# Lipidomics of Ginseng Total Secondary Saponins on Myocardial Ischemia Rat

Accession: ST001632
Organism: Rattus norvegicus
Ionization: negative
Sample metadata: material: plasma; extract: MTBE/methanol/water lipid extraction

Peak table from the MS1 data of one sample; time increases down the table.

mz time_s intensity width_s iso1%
939.644 660 5.8e3 9 -
621.438 661 5.2e3 5 -
725.510 661 2.3e3 11 -
742.444 661 1.6e3 5 -
772.455 662 7.1e3 4 -
610.419 662 3.1e3 14 -
762.426 663 8.5e3 4 48
726.450 663 6.8e3 4 33
628.413 663 2.8e3 8 -
789.445 664 3.0e3 4 -
610.447 665 3.0e3 5 -
941.647 665 1.5e3 13 -
509.331 668 8.0e3 5 -
636.462 668 3.4e3 4 -
638.441 669 6.7e3 5 -
852.459 678 6.7e3 5 -
717.519 678 4.6e3 5 -
664.368 680 6.6e3 5 -
637.350 680 6.4e3 5 -
601.373 680 5.6e3 4 -
642.387 680 5.0e3 3 -
1160.797 680 4.6e3 4 -
781.508 680 4.2e3 8 -
715.366 680 3.9e3 5 -
790.458 684 6.4e3 4 -
776.509 684 3.2e3 5 -
897.637 684 2.7e3 5 -
610.420 684 8.7e2 9 -
817.551 685 4.9e3 4 -
725.510 691 1.7e3 7 -
828.571 691 9.5e2 9 -
568.363 692 2.9e3 17 -
763.561 694 5.3e3 5 -
842.557 694 2.7e3 10 -
762.511 694 1.8e3 5 -
731.536 695 1.8e3 7 -
610.419 696 1.2e3 13 -
764.545 697 1.5e3 7 -
732.519 698 7.8e3 9 33
804.473 698 4.7e3 4 -
